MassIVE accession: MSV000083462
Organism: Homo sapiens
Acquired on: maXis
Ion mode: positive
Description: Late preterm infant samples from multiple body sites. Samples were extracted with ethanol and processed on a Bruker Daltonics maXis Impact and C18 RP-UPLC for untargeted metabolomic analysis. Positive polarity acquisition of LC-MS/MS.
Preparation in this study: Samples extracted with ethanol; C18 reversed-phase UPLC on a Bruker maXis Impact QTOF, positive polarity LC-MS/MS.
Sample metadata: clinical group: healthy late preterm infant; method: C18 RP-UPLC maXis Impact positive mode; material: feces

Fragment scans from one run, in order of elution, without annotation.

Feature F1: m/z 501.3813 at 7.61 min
peaks:
  117.0908: 1
  261.1134: 2
  309.1746: 1
  443.2855: 1
  443.3406: 5
  444.3447: 1
  445.1978: 1
  485.3377: 1
  499.1812: 1
  499.3237: 1
  499.3707: 2
  501.3808: 100

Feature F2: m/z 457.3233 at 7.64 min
peaks:
  119.0883: 1
  135.1188: 2
  145.1018: 1
  149.0632: 1
  179.0729: 1
  189.1675: 5
  207.0672: 1
  207.1786: 6
  225.0795: 2
  229.1646: 7
  230.1676: 2
  231.1815: 1
  233.1581: 4
  247.1763: 2
  335.1755: 1
  337.2094: 1
  399.3145: 4
  400.3175: 1
  437.3461: 4
  438.3517: 2
  455.3480: 6
  457.3231: 100

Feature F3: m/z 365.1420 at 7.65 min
peaks:
  89.0603: 8
  105.0368: 5
  207.0559: 6
  215.0238: 5
  251.0870: 5
  362.2357: 7
  365.1416: 100

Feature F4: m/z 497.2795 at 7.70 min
peaks:
  85.1027: 1
  89.0598: 1
  103.0397: 1
  133.0867: 1
  159.1176: 1
  177.1160: 1
  261.1107: 1
  293.1415: 1
  295.1568: 1
  303.1902: 1
  321.1347: 1
  367.1411: 2
  367.2162: 2
  368.1471: 1
  385.1546: 1
  395.2103: 3
  396.2092: 1
  423.1920: 1
  441.2164: 12
  442.2179: 4
  495.3297: 1
  497.2794: 100

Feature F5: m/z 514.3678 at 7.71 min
peaks:
  117.0941: 67
  149.0627: 31
  227.0594: 37
  233.1798: 33
  236.9636: 37
  331.2180: 35
  389.2514: 68
  409.1992: 46
  410.1959: 37
  445.2810: 37
  447.3023: 88
  505.3386: 52
  511.3474: 100

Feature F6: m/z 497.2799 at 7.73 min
peaks:
  71.0856: 1
  89.0615: 1
  133.0863: 2
  177.1140: 1
  261.1129: 1
  283.1824: 1
  293.1408: 1
  295.1584: 1
  303.1843: 1
  367.1417: 3
  367.2156: 2
  368.2165: 1
  385.1522: 1
  395.2086: 4
  396.2130: 1
  423.2040: 1
  424.2090: 1
  437.2564: 1
  441.2160: 14
  442.2204: 4
  495.3460: 1
  497.2795: 100

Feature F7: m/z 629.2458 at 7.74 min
peaks:
  89.0606: 3
  133.0878: 6
  163.0771: 2
  164.0799: 1
  177.1140: 4
  189.0163: 2
  261.1123: 28
  262.1161: 3
  287.0913: 2
  317.1850: 1
  325.2066: 2
  335.1953: 3
  385.1682: 1
  409.1320: 30
  410.1376: 7
  415.2668: 2
  507.2055: 11
  508.2069: 3
  611.4850: 2
  626.3340: 1
  627.4122: 2
  629.2455: 100

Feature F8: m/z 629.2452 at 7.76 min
peaks:
  89.0610: 3
  105.0348: 2
  133.0880: 7
  163.0782: 2
  177.1134: 2
  189.0184: 2
  261.1137: 29
  262.1161: 5
  287.0932: 3
  325.2034: 1
  335.1991: 2
  385.1704: 1
  409.1319: 30
  410.1330: 6
  415.2573: 2
  507.2070: 11
  508.2077: 3
  611.4723: 1
  627.3957: 2
  627.4457: 3
  629.2448: 100

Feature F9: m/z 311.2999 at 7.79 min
peaks:
  69.0709: 5
  81.0706: 9
  83.0872: 6
  93.0680: 8
  95.0869: 11
  97.0684: 5
  97.1023: 8
  105.0352: 39
  107.0866: 18
  109.1024: 6
  111.0820: 5
  121.1022: 12
  135.1179: 21
  149.0615: 100
  149.1358: 19
  153.1278: 7
  163.1506: 13
  177.1661: 6

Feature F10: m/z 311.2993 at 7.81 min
peaks:
  69.0704: 6
  79.0552: 7
  81.0714: 11
  93.0712: 7
  95.0854: 11
  97.1028: 9
  105.0351: 50
  105.0699: 6
  107.0850: 5
  111.0822: 9
  121.1023: 14
  133.1034: 5
  135.1198: 25
  139.1131: 7
  149.0613: 100
  149.1320: 12
  163.1485: 8
  167.1452: 6
  215.0262: 5

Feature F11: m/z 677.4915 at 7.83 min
peaks:
  337.1101: 24
  338.1129: 4
  365.1415: 48
  366.1455: 8
  677.4915: 100

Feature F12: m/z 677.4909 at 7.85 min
peaks:
  337.1099: 44
  338.1128: 8
  365.1417: 100
  366.1465: 17
  677.4920: 90

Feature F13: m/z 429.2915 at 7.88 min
peaks:
  71.0501: 5
  107.0870: 16
  123.0829: 5
  125.0631: 10
  125.0975: 46
  126.1006: 10
  135.0810: 6
  151.0771: 100
  161.0646: 6
  169.0888: 5
  179.0729: 65
  180.0806: 9
  197.0837: 59
  198.0910: 5
  207.0673: 18
  208.0701: 5
  225.0795: 99
  226.0843: 20
  243.0904: 5
  311.2976: 6
  427.3130: 49
  427.3434: 63

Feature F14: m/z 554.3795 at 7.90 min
peaks:
  117.0917: 2
  133.0872: 2
  175.1327: 1
  389.2586: 1
  390.2537: 1
  447.3034: 1
  505.3373: 1
  551.3755: 4
  551.8728: 3
  552.3715: 1
  554.3810: 100

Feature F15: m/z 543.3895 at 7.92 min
peaks:
  89.0604: 31
  99.0798: 21
  117.0906: 100
  133.0890: 45
  135.0829: 18
  157.1261: 28
  175.1338: 88
  177.1133: 24
  191.1085: 19
  233.1783: 26
  255.1609: 44
  313.2042: 41
  327.2046: 22
  331.2151: 34
  337.1085: 69
  371.2449: 40
  389.2582: 71
  429.2829: 20
  447.2993: 68
  487.3290: 26
  505.3416: 70
  541.3744: 45

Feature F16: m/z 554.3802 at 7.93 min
peaks:
  99.0813: 1
  117.0906: 2
  133.0893: 1
  175.1363: 1
  177.1188: 1
  255.1604: 1
  313.2057: 1
  389.2579: 1
  405.2184: 1
  429.2861: 1
  447.2940: 1
  505.3383: 1
  551.3719: 3
  551.8359: 1
  551.8766: 2
  552.2840: 1
  552.3759: 2
  554.3810: 100

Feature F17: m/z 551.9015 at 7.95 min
peaks:
  117.0921: 29
  157.1069: 11
  175.1352: 13
  233.1795: 9
  255.1497: 7
  331.2159: 20
  429.2882: 7
  447.3006: 15
  505.3421: 14
  549.3859: 100
  550.3828: 34

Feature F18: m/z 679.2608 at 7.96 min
peaks:
  337.1098: 46
  338.1119: 9
  350.2663: 6
  365.1417: 100
  366.1447: 21
  677.4945: 38

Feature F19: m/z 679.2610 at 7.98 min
peaks:
  337.1087: 55
  338.1142: 12
  365.1412: 100
  366.1447: 21
  677.4871: 21

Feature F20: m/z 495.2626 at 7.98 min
peaks:
  133.0890: 4
  327.0742: 7
  328.0709: 3
  383.1373: 32
  384.1419: 4
  439.1124: 2
  439.2004: 56
  440.2042: 9
  493.2898: 4
  493.3347: 6
  495.2642: 100

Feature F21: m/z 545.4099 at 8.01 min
peaks:
  115.0754: 3
  117.0945: 1
  133.0865: 1
  233.0834: 1
  329.2058: 2
  337.1092: 11
  338.1118: 2
  389.2548: 1
  447.3053: 1
  543.3377: 1
  543.3973: 1
  545.4106: 100

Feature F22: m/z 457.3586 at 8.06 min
peaks:
  135.1174: 5
  161.1354: 4
  421.3528: 19
  422.3604: 6
  437.3470: 10
  438.3534: 3
  439.3657: 8
  455.3575: 82
  457.3567: 100

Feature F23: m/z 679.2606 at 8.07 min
peaks:
  337.1093: 50
  338.1113: 10
  365.1408: 100
  366.1449: 21
  677.4900: 23

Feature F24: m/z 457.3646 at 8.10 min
peaks:
  123.1188: 5
  135.1220: 7
  140.0682: 5
  149.0616: 6
  187.1500: 5
  189.1660: 6
  193.1595: 6
  217.1651: 5
  403.3419: 8
  421.3511: 28
  422.3524: 17
  437.3490: 14
  438.3455: 11
  439.3627: 20
  455.2953: 6
  455.3556: 100

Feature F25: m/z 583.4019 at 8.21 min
peaks:
  117.0918: 2
  157.1045: 1
  175.1371: 2
  180.9894: 1
  233.1781: 1
  235.0090: 1
  244.9885: 1
  255.1520: 1
  262.9989: 2
  267.1573: 1
  313.2009: 2
  323.0805: 1
  389.2557: 2
  447.3002: 2
  505.3357: 1
  558.0229: 2
  563.3809: 1
  580.3790: 1
  580.8525: 1
  580.8916: 1
  581.3860: 1
  583.4006: 100

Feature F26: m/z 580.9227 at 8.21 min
peaks:
  117.0912: 14
  152.9968: 6
  162.9819: 8
  175.1370: 7
  180.9913: 49
  199.0042: 14
  216.9921: 6
  219.0071: 6
  235.0021: 29
  237.0537: 12
  244.9888: 14
  262.9977: 100
  263.9992: 12
  267.1603: 5
  319.0609: 14
  331.2108: 6
  347.1349: 6
  389.2601: 7
  393.1404: 8
  447.2979: 9
  449.1981: 7
  563.3792: 8

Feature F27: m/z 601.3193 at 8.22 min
peaks:
  177.0316: 2
  179.0702: 13
  259.0370: 14
  315.1009: 36
  316.1037: 6
  365.1407: 2
  427.1936: 2
  443.1854: 4
  445.2027: 2
  471.1827: 12
  472.1851: 2
  499.2498: 9
  500.2544: 2
  501.2639: 4
  527.2449: 15
  528.2469: 4
  545.2546: 16
  546.2603: 4
  599.4562: 9
  601.3195: 100

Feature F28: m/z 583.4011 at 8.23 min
peaks:
  152.9971: 8
  162.9810: 8
  180.9923: 33
  181.9953: 7
  182.9966: 3
  199.0014: 3
  216.9921: 4
  219.0100: 4
  235.0024: 23
  236.0072: 8
  237.0545: 4
  244.9895: 11
  245.9896: 6
  262.9986: 49
  264.0027: 19
  264.9996: 7
  319.0598: 5
  320.0651: 4
  447.3001: 3
  450.2047: 4
  558.0112: 4
  583.4014: 100

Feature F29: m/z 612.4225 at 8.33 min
peaks:
  117.0902: 1
  133.0890: 1
  175.1360: 1
  180.9913: 1
  233.1780: 2
  337.0892: 1
  545.3822: 1
  609.3478: 3
  610.3546: 3
  610.4252: 1
  612.4222: 100

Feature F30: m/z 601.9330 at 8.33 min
peaks:
  81.0322: 13
  99.0821: 14
  117.0921: 74
  118.0970: 15
  175.1357: 39
  179.0711: 36
  233.1763: 19
  259.0378: 67
  261.1146: 34
  315.0988: 100
  316.1033: 22
  365.1394: 99
  366.1418: 15
  389.2556: 13
  447.3005: 24
  471.1824: 39
  499.2500: 32
  501.2633: 14
  527.2415: 38
  545.2569: 39
  546.2515: 21
  563.3841: 13

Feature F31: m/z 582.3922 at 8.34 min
peaks:
  115.0761: 6
  152.9963: 4
  180.9906: 6
  216.9902: 3
  219.0065: 3
  235.0021: 7
  244.9881: 4
  263.0002: 15
  299.1402: 3
  337.1033: 4
  532.3462: 5
  558.0175: 5
  582.3926: 100

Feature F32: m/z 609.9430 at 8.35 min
peaks:
  117.0914: 91
  175.1344: 100
  180.9921: 50
  215.1345: 20
  233.1788: 38
  313.1972: 22
  337.1047: 19
  389.2541: 33
  409.1353: 18
  447.2950: 25
  465.1967: 16
  505.3395: 42
  563.3821: 31
  607.3203: 18
  607.3981: 21
  608.4249: 25

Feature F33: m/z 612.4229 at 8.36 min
peaks:
  99.0063: 1
  115.0776: 1
  117.0915: 3
  175.1371: 2
  180.9927: 1
  186.1266: 1
  233.1778: 1
  255.1614: 1
  259.0377: 1
  269.1372: 1
  315.1012: 2
  331.2150: 1
  371.2468: 1
  389.2522: 1
  447.2970: 1
  505.3377: 1
  545.3685: 1
  563.3911: 1
  609.3494: 2
  609.4089: 1
  610.3466: 1
  612.4229: 100

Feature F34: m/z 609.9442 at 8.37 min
peaks:
  99.0798: 20
  115.0779: 15
  117.0922: 100
  157.1049: 22
  175.1346: 91
  180.9911: 30
  186.1260: 26
  209.0645: 15
  233.1741: 36
  283.2665: 23
  291.2211: 25
  313.2015: 26
  331.2138: 16
  371.2454: 14
  389.2515: 36
  409.1300: 16
  417.2416: 16
  447.3036: 24
  448.3008: 16
  505.3391: 39
  545.3723: 14
  563.3867: 26

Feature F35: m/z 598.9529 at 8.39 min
peaks:
  87.0449: 13
  99.0806: 14
  117.0922: 100
  175.1344: 77
  180.9899: 24
  233.1785: 27
  255.1608: 15
  291.2211: 12
  313.2025: 41
  331.2147: 28
  365.1440: 21
  371.2449: 20
  389.2550: 35
  429.2851: 16
  447.2964: 35
  487.3262: 14
  505.3397: 38
  527.2458: 13
  545.3655: 11
  563.3853: 28
  564.3867: 11
  597.4053: 11

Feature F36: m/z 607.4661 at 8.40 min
peaks:
  99.0812: 26
  115.0746: 25
  117.0924: 100
  157.1062: 18
  157.1269: 20
  175.1341: 60
  176.1413: 16
  186.1249: 29
  233.1816: 29
  313.2013: 42
  331.2137: 25
  337.1084: 26
  365.1354: 22
  389.2539: 31
  447.3063: 52
  505.3425: 34
  563.3884: 42
  564.3879: 22
  604.4023: 23
  604.4540: 76
  605.3456: 26
  605.4488: 29

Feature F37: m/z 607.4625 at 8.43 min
peaks:
  99.0803: 11
  115.0757: 14
  117.0921: 100
  118.0984: 11
  157.1027: 25
  175.1339: 21
  207.1046: 11
  215.1486: 10
  233.1788: 36
  313.2050: 24
  337.1064: 15
  365.1436: 11
  389.2567: 35
  447.2975: 42
  505.3382: 38
  563.3878: 46
  604.4008: 15
  604.4558: 89
  605.3247: 13
  605.4163: 25
  605.4581: 28
  605.9235: 10

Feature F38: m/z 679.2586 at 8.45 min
peaks:
  337.1086: 40
  338.1122: 8
  365.1402: 100
  366.1443: 23

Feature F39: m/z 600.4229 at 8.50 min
peaks:
  87.0438: 8
  97.0653: 7
  99.0801: 5
  115.0762: 100
  116.0789: 6
  117.0903: 8
  157.1260: 5
  173.1193: 7
  175.1360: 7
  231.1606: 5
  261.1144: 10
  311.1908: 8
  329.2003: 11
  365.1385: 21
  369.2278: 9
  387.2371: 13
  389.2511: 6
  445.2897: 11
  447.2997: 5
  503.3267: 8
  505.3468: 5
  597.4125: 6

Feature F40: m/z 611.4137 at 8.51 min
peaks:
  115.0757: 8
  117.0922: 2
  156.0947: 1
  173.1171: 1
  175.1446: 1
  233.1766: 1
  309.2804: 8
  310.2895: 2
  311.1857: 2
  337.1087: 1
  387.2401: 2
  445.2879: 1
  446.2892: 1
  447.2970: 1
  503.3221: 1
  505.3481: 1
  608.9019: 1
  609.3453: 8
  611.4137: 100

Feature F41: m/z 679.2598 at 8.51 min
peaks:
  337.1091: 44
  338.1113: 9
  365.1399: 100
  366.1441: 24

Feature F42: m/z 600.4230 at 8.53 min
peaks:
  97.0653: 10
  115.0761: 100
  116.0799: 12
  117.0913: 6
  156.0973: 11
  157.1225: 6
  173.1187: 14
  175.1354: 7
  231.1642: 6
  261.1144: 14
  311.1853: 11
  329.1981: 14
  337.1066: 7
  357.2343: 6
  365.1426: 35
  366.1443: 6
  369.2249: 12
  387.2378: 29
  388.2385: 5
  445.2803: 17
  503.3241: 6
  561.3668: 6

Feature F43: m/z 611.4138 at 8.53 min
peaks:
  97.0646: 1
  115.0767: 6
  173.1188: 1
  231.1725: 1
  309.2814: 18
  310.2848: 5
  311.1838: 1
  311.2868: 1
  327.1728: 1
  327.2324: 2
  337.1143: 2
  365.1444: 1
  561.3760: 2
  563.3857: 2
  608.4186: 2
  609.3486: 11
  609.4310: 2
  611.4132: 100

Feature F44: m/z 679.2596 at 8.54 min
peaks:
  337.1088: 46
  338.1128: 12
  365.1402: 100
  366.1455: 22

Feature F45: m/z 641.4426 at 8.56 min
peaks:
  115.0762: 1
  117.0919: 3
  175.1342: 4
  233.1792: 2
  313.2044: 1
  314.2129: 1
  325.2023: 4
  326.2046: 1
  331.2084: 1
  337.1078: 5
  338.1062: 1
  389.2551: 2
  447.2921: 2
  505.3422: 1
  506.3398: 1
  545.3734: 1
  563.3727: 1
  638.4517: 1
  639.4178: 2
  639.9029: 1
  641.4420: 100

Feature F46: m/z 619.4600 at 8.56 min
peaks:
  289.9468: 5
  331.9566: 6
  351.9637: 6
  393.9737: 17
  413.9825: 10
  415.9778: 10
  455.9942: 13
  457.9893: 5
  475.9975: 18
  477.9947: 33
  540.0113: 100
  541.0138: 8
  558.0233: 30

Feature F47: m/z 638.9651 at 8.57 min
peaks:
  117.0912: 100
  118.0939: 17
  157.1048: 17
  157.1249: 17
  175.1332: 60
  186.1237: 18
  233.1749: 35
  255.1620: 15
  291.2229: 23
  313.2016: 32
  325.2052: 63
  326.2062: 20
  337.1094: 96
  338.1073: 19
  389.2556: 30
  447.2991: 15
  487.3254: 16
  563.3821: 18
  621.4274: 29
  635.4867: 20
  637.3099: 17
  637.4123: 22

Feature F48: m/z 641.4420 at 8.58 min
peaks:
  117.0917: 3
  157.1049: 1
  157.1213: 1
  175.1344: 2
  233.1761: 1
  291.2226: 1
  313.2027: 2
  325.2025: 2
  337.1082: 2
  371.2438: 1
  389.2555: 2
  429.2918: 1
  447.2975: 2
  505.3470: 1
  563.3794: 1
  621.4202: 1
  639.3939: 1
  641.4430: 100

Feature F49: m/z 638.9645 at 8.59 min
peaks:
  115.0767: 16
  117.0919: 100
  157.1054: 22
  157.1228: 15
  175.1350: 96
  186.1277: 11
  233.1770: 48
  291.2181: 19
  313.2035: 28
  325.2029: 56
  331.2161: 24
  337.1071: 42
  338.1116: 12
  389.2541: 46
  429.2830: 15
  447.2969: 40
  487.3322: 17
  505.3377: 28
  506.3479: 15
  563.3806: 44
  621.4278: 26
  637.3767: 14

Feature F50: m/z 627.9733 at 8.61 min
peaks:
  99.0812: 18
  108.0875: 19
  115.0760: 15
  117.0911: 100
  157.1235: 20
  175.1348: 64
  233.1762: 38
  255.1595: 14
  313.2026: 25
  331.2148: 19
  371.2447: 21
  389.2581: 43
  429.2845: 9
  447.2994: 66
  448.3009: 12
  505.3403: 46
  545.3723: 10
  563.3813: 24
  603.4098: 10
  621.4260: 36
  622.4332: 15
  625.0424: 19

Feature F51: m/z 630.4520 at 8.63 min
peaks:
  81.0324: 11
  87.0457: 13
  99.0803: 19
  115.0763: 21
  117.0916: 100
  157.1066: 13
  157.1236: 19
  175.1354: 60
  186.1246: 13
  233.1774: 23
  255.1580: 20
  313.2022: 29
  331.2130: 25
  371.2445: 17
  389.2557: 55
  447.2976: 53
  448.2997: 16
  505.3422: 51
  506.3423: 12
  563.3826: 44
  564.3912: 16
  621.4249: 36

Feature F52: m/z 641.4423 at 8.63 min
peaks:
  81.0316: 1
  115.0756: 1
  117.0919: 2
  157.1057: 1
  175.1340: 2
  186.1257: 1
  233.1790: 1
  313.2004: 1
  325.2005: 2
  331.2120: 1
  337.1077: 1
  389.2549: 1
  390.2589: 1
  447.2991: 1
  448.3037: 1
  505.3380: 2
  563.3784: 1
  564.3795: 1
  621.4254: 1
  638.4281: 1
  641.4434: 100

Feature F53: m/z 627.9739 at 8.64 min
peaks:
  87.0461: 17
  99.0806: 23
  108.0871: 13
  115.0753: 32
  117.0919: 100
  157.1056: 19
  157.1234: 31
  175.1356: 76
  233.1772: 33
  255.1605: 13
  313.2029: 28
  331.2126: 32
  371.2470: 19
  389.2536: 63
  429.2941: 15
  447.2976: 60
  448.2998: 13
  505.3391: 49
  563.3846: 45
  564.3856: 15
  621.4249: 45
  625.0453: 23

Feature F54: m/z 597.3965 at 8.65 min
peaks:
  81.0305: 2
  115.0757: 4
  117.0870: 2
  389.2576: 4
  417.2578: 2
  447.2957: 3
  505.3364: 2
  574.3942: 6
  574.8940: 4
  575.3970: 3
  595.4113: 2
  595.8640: 3
  597.3971: 100

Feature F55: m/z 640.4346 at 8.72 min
peaks:
  115.0753: 6
  117.0920: 2
  133.0861: 1
  175.1318: 1
  231.1580: 1
  311.1873: 2
  325.2040: 6
  326.2016: 1
  337.1080: 4
  387.2380: 1
  389.2521: 2
  445.2824: 2
  447.2976: 1
  503.3238: 1
  505.3402: 2
  561.3694: 1
  563.3795: 2
  590.3755: 1
  621.4365: 1
  637.3592: 1
  637.4252: 1
  640.4352: 100

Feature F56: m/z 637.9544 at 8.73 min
peaks:
  97.0667: 18
  115.0760: 100
  117.0892: 16
  175.1343: 18
  185.1170: 20
  233.1768: 15
  311.1867: 15
  325.1999: 88
  326.2055: 14
  329.2001: 14
  337.1086: 57
  338.1137: 24
  387.2418: 20
  388.2421: 16
  389.2529: 17
  447.2944: 18
  505.3340: 14
  621.4239: 13
  634.4468: 23
  634.9423: 15
  635.4466: 12
  636.4531: 14

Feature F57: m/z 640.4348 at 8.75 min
peaks:
  101.0634: 1
  115.0774: 8
  117.0909: 1
  156.0963: 1
  311.1822: 1
  325.2018: 5
  326.2114: 1
  337.1095: 5
  338.1152: 1
  387.2427: 1
  445.2857: 1
  447.2997: 1
  503.3300: 1
  563.3861: 2
  590.3952: 2
  604.4106: 1
  637.3990: 1
  638.4379: 1
  640.4337: 100

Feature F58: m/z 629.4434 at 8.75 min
peaks:
  81.0311: 6
  87.0433: 7
  97.0662: 16
  115.0760: 100
  116.0815: 6
  173.1175: 11
  175.1354: 7
  253.1468: 6
  311.1860: 15
  329.1997: 8
  369.2332: 7
  387.2394: 22
  388.2475: 7
  445.2776: 15
  503.3320: 13
  561.3713: 15
  563.3812: 7
  619.4090: 6
  621.4216: 6
  626.4196: 24
  626.9201: 14
  627.4200: 10

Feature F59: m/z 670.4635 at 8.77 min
peaks:
  73.0659: 1
  99.0830: 1
  117.0913: 3
  157.1239: 1
  175.1358: 2
  186.1287: 1
  233.1812: 2
  255.1600: 1
  313.1989: 1
  325.2035: 1
  337.1066: 1
  365.1418: 2
  366.1441: 1
  389.2562: 2
  447.3006: 1
  505.3345: 1
  563.3809: 1
  564.3880: 1
  621.4307: 1
  667.5154: 1
  667.9642: 1
  670.4648: 100

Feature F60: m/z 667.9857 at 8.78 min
peaks:
  73.0662: 15
  99.0825: 14
  115.0762: 13
  117.0926: 100
  157.1068: 27
  175.1338: 71
  186.1268: 24
  233.1781: 84
  255.1608: 16
  291.2158: 26
  313.2031: 27
  325.2032: 22
  331.2131: 24
  337.1094: 19
  365.1419: 29
  371.2427: 15
  389.2544: 56
  447.2997: 46
  503.3302: 15
  505.3365: 45
  563.3817: 49
  621.4252: 23

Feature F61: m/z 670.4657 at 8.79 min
peaks:
  81.0317: 1
  99.0811: 1
  115.0770: 1
  117.0921: 3
  157.1033: 1
  157.1254: 1
  175.1336: 2
  186.1268: 1
  233.1781: 1
  313.2038: 1
  331.2131: 1
  365.1378: 1
  389.2562: 2
  390.2599: 1
  447.2973: 2
  505.3419: 2
  506.3461: 1
  563.3823: 1
  621.4206: 1
  670.4653: 100

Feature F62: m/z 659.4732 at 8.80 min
peaks:
  99.0809: 13
  115.0753: 15
  117.0916: 100
  157.1072: 18
  157.1215: 14
  175.1349: 65
  186.1276: 14
  233.1767: 28
  255.1585: 17
  291.2204: 14
  313.2022: 18
  331.2142: 25
  371.2425: 19
  389.2547: 48
  390.2587: 11
  447.3013: 42
  448.3024: 19
  505.3431: 38
  563.3827: 32
  564.3875: 13
  621.4279: 30
  622.4294: 12

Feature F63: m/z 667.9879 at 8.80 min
peaks:
  81.0322: 15
  99.0793: 18
  115.0785: 14
  117.0917: 100
  157.1068: 47
  175.1352: 80
  186.1257: 44
  215.1461: 15
  233.1786: 61
  234.1763: 14
  291.2197: 18
  313.2030: 31
  331.2107: 25
  337.1093: 14
  365.1386: 22
  389.2569: 52
  447.2970: 64
  448.3016: 22
  505.3438: 54
  563.3818: 40
  621.4229: 38
  631.1775: 17
